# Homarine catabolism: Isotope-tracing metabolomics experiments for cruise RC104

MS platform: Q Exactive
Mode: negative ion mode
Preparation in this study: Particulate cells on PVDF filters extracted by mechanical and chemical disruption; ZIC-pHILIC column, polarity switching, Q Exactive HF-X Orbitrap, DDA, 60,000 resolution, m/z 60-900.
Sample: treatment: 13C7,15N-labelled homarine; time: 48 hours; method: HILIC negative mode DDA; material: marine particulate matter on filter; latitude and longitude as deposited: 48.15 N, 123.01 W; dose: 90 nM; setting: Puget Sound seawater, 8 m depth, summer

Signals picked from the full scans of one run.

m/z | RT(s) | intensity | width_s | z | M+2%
108.055 | 499 | 3.5e4 | 8 | - | -
134.071 | 499 | 3.2e4 | 11 | - | -
119.060 | 499 | 3.2e4 | 7 | - | -
149.046 | 499 | 3.1e4 | 23 | - | -
146.035 | 499 | 2.8e4 | 11 | - | -
162.077 | 499 | 2.5e4 | 14 | - | -
173.046 | 499 | 2.5e4 | 21 | - | -
119.024 | 499 | 2.3e4 | 15 | - | -
216.088 | 499 | 2.1e4 | 21 | - | -
200.093 | 499 | 2.1e4 | 32 | - | -
135.066 | 499 | 2.1e4 | 24 | - | -
156.056 | 499 | 2.1e4 | 31 | - | -
206.162 | 499 | 2.0e4 | 35 | - | -
187.062 | 499 | 1.9e4 | 21 | - | -
225.089 | 499 | 1.9e4 | 23 | - | -
98.035 | 499 | 1.9e4 | 25 | - | -
185.082 | 499 | 1.6e4 | 8 | - | -
166.061 | 499 | 1.4e4 | 10 | - | -
162.959 | 499 | 1.3e4 | 14 | - | -
112.050 | 499 | 1.3e4 | 5 | - | -
95.979 | 501 | 1.1e5 | 495 | - | -
141.000 | 501 | 9.6e4 | 100 | - | -
61.115 | 501 | 9.3e4 | 13 | - | -
211.279 | 501 | 4.9e4 | 12 | - | -
97.039 | 501 | 4.1e4 | 39 | - | -
61.017 | 501 | 3.8e4 | 11 | - | -
156.942 | 501 | 3.0e4 | 58 | - | -
123.019 | 501 | 2.8e4 | 8 | - | -
283.631 | 501 | 2.4e4 | 605 | - | -
69.008 | 501 | 2.3e4 | 20 | - | -
150.030 | 501 | 1.9e4 | 18 | - | -
100.945 | 501 | 1.5e4 | 31 | - | -
80.964 | 502 | 7.3e4 | 158 | - | -
212.018 | 502 | 5.2e4 | 30 | - | -
98.966 | 502 | 4.3e4 | 29 | - | -
154.050 | 502 | 4.2e4 | 17 | - | -
61.984 | 502 | 2.2e4 | 57 | - | -
113.034 | 502 | 2.0e4 | 11 | - | -
94.992 | 502 | 1.7e4 | 47 | - | -
61.992 | 502 | 1.6e4 | 13 | - | -
160.948 | 502 | 1.5e4 | 18 | - | -
176.817 | 502 | 1.5e4 | 13 | - | -
246.929 | 504 | 1.8e4 | 37 | - | -
61.990 | 504 | 1.7e4 | 48 | - | -
157.011 | 504 | 1.5e4 | 24 | - | -
203.093 | 504 | 1.4e4 | 15 | - | -
68.013 | 505 | 7.9e4 | 21 | - | -
212.122 | 505 | 2.2e4 | 33 | - | -
146.045 | 506 | 4.4e4 | 24 | - | -
61.115 | 506 | 4.4e4 | 6 | - | -
194.030 | 506 | 2.9e4 | 16 | - | -
215.993 | 506 | 2.3e4 | 83 | - | -
212.117 | 506 | 1.7e4 | 13 | - | -
61.007 | 506 | 1.6e4 | 18 | - | -
154.946 | 506 | 1.4e4 | 27 | - | -
62.984 | 506 | 1.3e4 | 10 | - | -
141.965 | 507 | 2.6e4 | 28 | - | -
136.862 | 507 | 2.1e4 | 16 | - | -
92.032 | 507 | 1.7e4 | 22 | - | -
99.019 | 508 | 6.1e4 | 25 | - | -
65.997 | 508 | 4.4e4 | 21 | - | -
66.008 | 508 | 3.7e4 | 26 | - | -
212.026 | 508 | 2.1e4 | 22 | - | -
152.045 | 508 | 1.9e4 | 57 | - | -
138.030 | 508 | 1.8e4 | 17 | - | -
94.003 | 508 | 1.5e4 | 20 | - | -
115.014 | 508 | 1.5e4 | 16 | - | -
92.024 | 509 | 1.2e5 | 27 | - | -
136.050 | 509 | 9.9e4 | 9 | - | -
122.035 | 509 | 7.5e4 | 10 | - | -
203.082 | 509 | 7.0e4 | 26 | 1 | -
147.066 | 509 | 5.9e4 | 11 | - | -
124.050 | 509 | 5.7e4 | 41 | - | -
345.130 | 509 | 5.4e4 | 17 | 1 | -
93.008 | 509 | 4.4e4 | 20 | - | -
162.066 | 509 | 4.3e4 | 26 | - | -
61.998 | 509 | 3.5e4 | 10 | - | -
121.039 | 509 | 3.4e4 | 10 | - | -
116.024 | 509 | 2.8e4 | 8 | - | -
67.029 | 509 | 2.5e4 | 20 | - | -
160.051 | 509 | 2.4e4 | 22 | - | -
104.024 | 509 | 2.1e4 | 17 | - | -
137.043 | 509 | 2.1e4 | 13 | - | -
206.952 | 509 | 1.5e4 | 36 | - | -
174.066 | 509 | 1.4e4 | 9 | - | -
191.093 | 509 | 1.4e4 | 27 | - | -
185.082 | 509 | 1.4e4 | 13 | - | -
268.071 | 509 | 1.3e4 | 24 | - | -
215.067 | 509 | 1.3e4 | 23 | - | -
120.055 | 511 | 1.2e5 | 9 | - | -
131.035 | 511 | 8.7e4 | 8 | - | -
171.067 | 511 | 7.4e4 | 8 | - | -
133.051 | 511 | 7.2e4 | 12 | - | -
150.066 | 511 | 7.2e4 | 25 | - | -
163.062 | 511 | 6.9e4 | 10 | - | -
107.024 | 511 | 5.9e4 | 25 | - | -
125.034 | 511 | 4.0e4 | 21 | - | -
173.082 | 511 | 3.4e4 | 19 | - | -
135.055 | 511 | 2.5e4 | 12 | - | -
87.007 | 511 | 2.3e4 | 26 | - | -
188.092 | 511 | 2.1e4 | 51 | - | -
164.082 | 511 | 1.9e4 | 28 | - | -
134.865 | 511 | 1.8e4 | 70 | - | -
89.013 | 511 | 1.7e4 | 8 | - | -
127.050 | 511 | 1.7e4 | 22 | - | -
184.062 | 511 | 1.5e4 | 7 | - | -
158.046 | 511 | 1.5e4 | 26 | - | -
110.023 | 511 | 1.5e4 | 16 | - | -
110.035 | 512 | 6.8e4 | 26 | - | -
180.957 | 512 | 5.7e4 | 47 | - | -
132.867 | 512 | 5.0e4 | 81 | - | -
138.066 | 512 | 4.4e4 | 10 | - | -
235.953 | 512 | 2.9e4 | 27 | - | -
96.008 | 512 | 2.7e4 | 25 | - | -
189.077 | 512 | 2.6e4 | 12 | - | -
190.073 | 512 | 2.4e4 | 33 | - | -
161.082 | 512 | 2.2e4 | 25 | - | -
117.019 | 512 | 2.2e4 | 4 | - | -
94.028 | 512 | 1.9e4 | 43 | - | -
116.034 | 512 | 1.9e4 | 35 | - | -
160.061 | 512 | 1.9e4 | 16 | - | -
156.938 | 512 | 1.8e4 | 26 | - | -
132.019 | 512 | 1.6e4 | 37 | - | -
107.037 | 512 | 1.5e4 | 20 | - | -
165.018 | 512 | 1.4e4 | 18 | - | -
92.049 | 514 | 4.4e4 | 54 | - | -
190.974 | 514 | 4.4e4 | 35 | - | -
238.948 | 514 | 2.8e4 | 27 | - | -
243.081 | 515 | 2.4e4 | 16 | - | -
212.133 | 516 | 3.5e4 | 22 | - | -
299.125 | 516 | 2.9e4 | 21 | - | -
191.975 | 516 | 1.8e4 | 43 | - | -
174.973 | 518 | 1.8e4 | 28 | - | -
201.112 | 518 | 1.4e4 | 15 | - | -
172.976 | 519 | 4.8e4 | 46 | - | -
212.124 | 519 | 1.7e4 | 14 | - | -
62.984 | 519 | 1.3e4 | 9 | - | -
76.990 | 520 | 1.2e5 | 49 | - | -
61.017 | 520 | 3.4e4 | 5 | - | -
141.066 | 520 | 2.4e4 | 37 | - | -
211.912 | 520 | 1.6e4 | 17 | - | -
96.976 | 521 | 7.6e4 | 115 | - | -
178.814 | 521 | 2.9e4 | 15 | - | -
176.816 | 521 | 2.8e4 | 12 | - | -
283.078 | 521 | 2.5e4 | 13 | - | -
173.977 | 521 | 1.8e4 | 38 | - | -
176.092 | 523 | 8.8e4 | 21 | - | -
61.017 | 523 | 4.5e4 | 13 | - | -
121.028 | 523 | 2.7e4 | 13 | - | -
142.962 | 523 | 2.1e4 | 50 | - | -
117.091 | 523 | 1.6e4 | 24 | - | -
84.019 | 523 | 1.6e4 | 71 | - | -
211.279 | 524 | 5.2e4 | 22 | - | -
148.961 | 524 | 4.6e4 | 52 | - | -
137.034 | 524 | 3.4e4 | 27 | - | -
256.946 | 524 | 2.4e4 | 21 | - | -
155.999 | 524 | 2.2e4 | 47 | - | -
192.972 | 524 | 2.0e4 | 42 | - | -
198.955 | 525 | 2.7e4 | 47 | - | -
164.045 | 525 | 1.4e4 | 13 | - | -
76.987 | 527 | 3.2e4 | 14 | - | -
160.097 | 527 | 2.0e4 | 18 | - | -
158.850 | 527 | 1.8e4 | 11 | - | -
184.062 | 527 | 1.5e4 | 8 | - | -
163.895 | 528 | 7.6e4 | 8 | - | -
160.848 | 528 | 2.6e4 | 12 | - | -
300.008 | 528 | 1.8e4 | 9 | - | -
93.044 | 528 | 1.7e4 | 21 | - | -
165.893 | 529 | 6.7e4 | 9 | - | -
139.015 | 529 | 1.9e4 | 13 | - | -
171.138 | 529 | 1.7e4 | 46 | - | -
131.035 | 530 | 6.6e4 | 7 | - | -
254.882 | 530 | 3.8e4 | 18 | - | -
133.039 | 530 | 3.2e4 | 9 | - | -
252.884 | 530 | 3.0e4 | 26 | - | -
133.014 | 530 | 2.7e4 | 16 | - | -
156.056 | 530 | 2.3e4 | 18 | - | -
146.081 | 530 | 2.2e4 | 20 | - | -
172.023 | 530 | 1.4e4 | 14 | - | -
102.055 | 532 | 9.1e4 | 155 | - | -
158.007 | 532 | 6.5e4 | 137 | - | -
211.279 | 532 | 5.1e4 | 16 | - | -
106.980 | 532 | 3.1e4 | 23 | - | -
101.023 | 532 | 2.9e4 | 43 | - | -
190.021 | 532 | 2.7e4 | 10 | - | -
277.758 | 532 | 2.3e4 | 8 | - | -
302.007 | 532 | 2.1e4 | 13 | - | -
61.043 | 533 | 1.8e4 | 9 | - | -
151.038 | 533 | 1.6e4 | 10 | - | -
80.928 | 536 | 2.5e4 | 15 | - | -
78.930 | 536 | 1.8e4 | 13 | - | -
175.060 | 537 | 8.7e4 | 18 | - | -
61.016 | 538 | 5.2e4 | 7 | - | -
146.096 | 538 | 2.0e4 | 18 | - | -
123.657 | 538 | 1.8e4 | 15 | - | -
80.902 | 539 | 3.4e4 | 19 | - | -
178.086 | 539 | 3.2e4 | 15 | - | -
151.044 | 539 | 2.8e4 | 19 | - | -
71.013 | 539 | 2.1e4 | 22 | - | -
245.763 | 539 | 2.0e4 | 22 | - | -
307.677 | 540 | 6.6e4 | 49 | - | -
162.840 | 540 | 6.5e4 | 29 | - | -
200.822 | 540 | 5.8e4 | 34 | - | -
143.919 | 540 | 5.5e4 | 21 | - | -
470.861 | 540 | 4.7e4 | 16 | - | -
203.902 | 540 | 4.4e4 | 26 | - | -
387.670 | 540 | 4.1e4 | 34 | - | -
65.997 | 540 | 3.2e4 | 8 | - | -
240.815 | 540 | 1.5e4 | 13 | - | -
123.636 | 540 | 1.5e4 | 22 | - | -
455.868 | 542 | 7.6e4 | 18 | - | -
260.740 | 542 | 6.3e4 | 14 | - | -
158.844 | 542 | 6.0e4 | 28 | - | -
330.885 | 542 | 4.0e4 | 16 | - | -
96.055 | 542 | 4.0e4 | 10 | - | -
243.765 | 542 | 3.8e4 | 33 | - | -
202.820 | 542 | 3.4e4 | 41 | - | -
235.930 | 542 | 2.5e4 | 14 | - | -
190.072 | 542 | 2.1e4 | 17 | - | -
139.015 | 542 | 2.1e4 | 10 | - | -
241.767 | 542 | 1.9e4 | 14 | - | -
345.878 | 542 | 1.9e4 | 7 | - | -
120.908 | 542 | 1.5e4 | 19 | - | -
135.030 | 542 | 1.4e4 | 7 | - | -
205.900 | 543 | 1.0e5 | 21 | - | -
233.932 | 543 | 4.5e4 | 32 | - | -
146.071 | 543 | 4.0e4 | 15 | - | -
206.162 | 543 | 1.9e4 | 10 | - | -
154.086 | 543 | 1.8e4 | 7 | - | -
130.040 | 544 | 9.5e4 | 11 | - | -
157.051 | 544 | 8.1e4 | 22 | - | -
121.051 | 544 | 7.6e4 | 21 | - | -
459.864 | 544 | 7.3e4 | 18 | - | -
171.067 | 544 | 7.0e4 | 20 | - | -
133.051 | 544 | 6.9e4 | 8 | - | -
308.676 | 544 | 6.2e4 | 54 | - | -
169.849 | 544 | 5.7e4 | 51 | - | -
186.078 | 544 | 5.2e4 | 17 | - | -
90.008 | 544 | 4.6e4 | 18 | - | -
144.056 | 544 | 4.2e4 | 22 | - | -
216.897 | 544 | 3.9e4 | 54 | - | -
133.040 | 544 | 2.6e4 | 21 | - | -
161.045 | 544 | 2.5e4 | 25 | - | -
156.942 | 544 | 1.4e4 | 16 | - | -
389.668 | 545 | 9.8e4 | 44 | - | -
61.002 | 545 | 4.0e4 | 31 | - | -
144.920 | 545 | 3.6e4 | 22 | - | -
63.999 | 545 | 3.3e4 | 73 | - | -
198.824 | 545 | 3.0e4 | 31 | - | -
61.002 | 545 | 2.3e4 | 83 | - | -
171.847 | 545 | 2.1e4 | 51 | - | -
138.022 | 545 | 2.0e4 | 27 | - | -
135.055 | 545 | 1.8e4 | 16 | - | -
157.015 | 547 | 1.0e5 | 168 | - | -
277.758 | 547 | 9.7e4 | 4 | - | -
226.760 | 547 | 8.7e4 | 58 | - | -
106.942 | 547 | 8.0e4 | 7 | - | -
379.600 | 547 | 6.6e4 | 16 | - | -
371.608 | 547 | 5.1e4 | 28 | - | -
167.851 | 547 | 4.5e4 | 13 | - | -
393.664 | 547 | 4.2e4 | 18 | - | -
80.902 | 547 | 3.6e4 | 24 | - | -
61.026 | 547 | 3.1e4 | 52 | - | -
354.877 | 547 | 3.0e4 | 22 | - | -
78.905 | 547 | 2.9e4 | 30 | - | -
258.813 | 547 | 2.6e4 | 24 | - | -
123.681 | 547 | 1.9e4 | 22 | - | -
231.934 | 548 | 2.9e4 | 15 | - | -
472.859 | 548 | 2.7e4 | 14 | - | -
343.880 | 548 | 2.4e4 | 24 | - | -
391.666 | 549 | 1.1e5 | 43 | - | -
61.017 | 549 | 8.2e4 | 6 | - | -
300.684 | 549 | 5.2e4 | 37 | - | -
207.898 | 549 | 3.8e4 | 24 | - | -
332.882 | 549 | 3.0e4 | 17 | - | -
360.871 | 549 | 2.6e4 | 51 | - | -
245.808 | 549 | 2.2e4 | 23 | - | -
61.005 | 549 | 2.2e4 | 65 | - | -
179.843 | 549 | 2.1e4 | 24 | - | -
146.096 | 549 | 2.1e4 | 17 | - | -
304.729 | 549 | 1.8e4 | 12 | - | -
141.921 | 550 | 4.6e4 | 23 | - | -
146.045 | 550 | 2.7e4 | 34 | - | -
96.983 | 550 | 2.3e4 | 23 | - | -
123.660 | 550 | 1.8e4 | 12 | - | -
96.934 | 550 | 1.7e4 | 6 | - | -
151.025 | 551 | 1.2e5 | 29 | - | -
134.035 | 551 | 8.9e4 | 23 | - | -
131.035 | 551 | 8.9e4 | 19 | - | -
96.910 | 551 | 4.5e4 | 16 | - | -
358.873 | 551 | 4.3e4 | 50 | - | -
108.055 | 551 | 4.3e4 | 10 | - | -
172.062 | 551 | 4.2e4 | 9 | - | -
189.077 | 551 | 3.9e4 | 18 | - | -
149.046 | 551 | 3.9e4 | 15 | - | -
198.078 | 551 | 3.7e4 | 21 | - | -
94.912 | 551 | 3.7e4 | 48 | - | -
134.071 | 551 | 3.1e4 | 22 | - | -
161.082 | 551 | 3.0e4 | 25 | - | -
173.082 | 551 | 3.0e4 | 22 | - | -
96.008 | 551 | 2.7e4 | 112 | - | -
156.056 | 551 | 2.5e4 | 9 | - | -
119.060 | 551 | 2.2e4 | 11 | - | -
107.037 | 551 | 2.2e4 | 9 | - | -
239.140 | 551 | 2.0e4 | 15 | - | -
101.034 | 551 | 2.0e4 | 17 | - | -
127.050 | 551 | 1.6e4 | 10 | - | -
105.044 | 553 | 1.2e5 | 25 | - | -
120.055 | 553 | 1.1e5 | 13 | - | -
61.036 | 553 | 5.1e4 | 15 | - | -
202.073 | 553 | 3.5e4 | 10 | - | -
468.863 | 553 | 2.8e4 | 22 | - | -
111.019 | 553 | 2.3e4 | 6 | - | -
80.929 | 554 | 2.7e4 | 17 | - | -
119.024 | 554 | 1.8e4 | 11 | - | -
194.899 | 555 | 3.9e4 | 50 | - | -
134.959 | 555 | 3.3e4 | 26 | - | -
297.687 | 555 | 2.9e4 | 28 | - | -
100.039 | 555 | 2.9e4 | 34 | - | -
187.062 | 555 | 2.1e4 | 20 | - | -
78.930 | 555 | 2.1e4 | 15 | - | -
80.728 | 555 | 2.0e4 | 18 | - | -
171.138 | 555 | 1.8e4 | 43 | - | -
164.046 | 555 | 1.7e4 | 11 | - | -
61.017 | 557 | 4.7e4 | 10 | - | -
138.906 | 557 | 4.7e4 | 55 | - | -
356.875 | 558 | 5.1e4 | 61 | - | -
138.018 | 558 | 2.1e4 | 11 | - | -
198.895 | 558 | 1.5e4 | 11 | - | -
66.008 | 559 | 3.6e4 | 15 | - | -
65.997 | 559 | 3.2e4 | 15 | - | -
80.929 | 559 | 2.6e4 | 9 | - | -
290.695 | 559 | 1.8e4 | 17 | - | -
61.014 | 560 | 2.7e4 | 10 | - | -
129.091 | 560 | 1.9e4 | 12 | - | -
165.077 | 560 | 1.6e4 | 12 | - | -
129.054 | 560 | 1.5e4 | 9 | - | -
101.023 | 561 | 1.7e4 | 18 | - | -
123.666 | 561 | 1.6e4 | 53 | - | -
102.055 | 562 | 8.8e4 | 46 | - | -
153.066 | 562 | 7.7e4 | 11 | - | -
155.999 | 562 | 2.9e4 | 46 | - | -
61.027 | 562 | 1.8e4 | 7 | - | -
212.026 | 562 | 1.7e4 | 17 | - | -
206.162 | 562 | 1.5e4 | 11 | - | -
196.897 | 564 | 3.7e4 | 49 | - | -
74.023 | 564 | 2.6e4 | 59 | - | -
154.086 | 564 | 1.9e4 | 17 | - | -
302.682 | 565 | 1.1e5 | 56 | - | -
158.007 | 566 | 6.6e4 | 60 | - | -
212.874 | 566 | 6.2e4 | 38 | - | -
211.279 | 566 | 5.9e4 | 21 | - | -
136.908 | 566 | 4.9e4 | 50 | - | -
212.016 | 566 | 4.0e4 | 94 | - | -
172.976 | 566 | 2.6e4 | 29 | - | -
198.955 | 566 | 2.6e4 | 8 | - | -
151.060 | 567 | 6.4e4 | 17 | - | -
220.893 | 567 | 4.4e4 | 14 | - | -
286.188 | 567 | 3.1e4 | 20 | - | -
81.104 | 567 | 2.5e4 | 23 | - | -
80.929 | 567 | 2.5e4 | 11 | - | -
113.034 | 567 | 1.5e4 | 26 | - | -
118.003 | 569 | 2.1e4 | 6 | - | -
93.016 | 569 | 1.8e4 | 24 | - | -
93.033 | 570 | 1.1e5 | 142 | - | -
61.017 | 570 | 6.2e4 | 25 | - | -
295.689 | 570 | 2.4e4 | 47 | - | -
279.756 | 570 | 2.4e4 | 15 | - | -
103.919 | 570 | 2.1e4 | 15 | - | -
116.958 | 570 | 1.5e4 | 19 | - | -
123.687 | 570 | 1.4e4 | 24 | - | -
199.170 | 570 | 1.4e4 | 10 | - | -
180.957 | 570 | 1.4e4 | 9 | - | -
306.678 | 571 | 1.1e5 | 55 | - | -
131.035 | 571 | 7.2e4 | 11 | - | -
159.067 | 571 | 6.5e4 | 6 | - | -
121.039 | 571 | 3.1e4 | 41 | - | -
212.018 | 571 | 3.1e4 | 9 | - | -
173.046 | 571 | 2.9e4 | 8 | - | -
168.049 | 571 | 2.1e4 | 44 | - | -
138.030 | 571 | 1.9e4 | 24 | - | -
160.051 | 571 | 1.9e4 | 12 | - | -
110.043 | 571 | 1.8e4 | 22 | - | -
282.084 | 573 | 6.7e4 | 18 | - | -
300.684 | 573 | 5.7e4 | 11 | - | -
90.932 | 573 | 3.0e4 | 99 | - | -
80.929 | 573 | 2.3e4 | 9 | - | -
284.267 | 573 | 2.1e4 | 75 | - | -
329.657 | 574 | 3.8e4 | 8 | - | -
333.652 | 574 | 3.4e4 | 9 | - | -
121.028 | 574 | 3.1e4 | 50 | - | -
277.758 | 574 | 2.4e4 | 25 | - | -
235.930 | 574 | 1.9e4 | 24 | - | -
236.890 | 574 | 1.6e4 | 10 | - | -
191.975 | 574 | 1.5e4 | 23 | - | -
134.046 | 574 | 1.5e4 | 24 | - | -
165.018 | 575 | 2.6e4 | 44 | - | -
172.046 | 575 | 2.4e4 | 16 | - | -
78.931 | 575 | 2.0e4 | 15 | - | -
331.655 | 576 | 6.2e4 | 9 | - | -
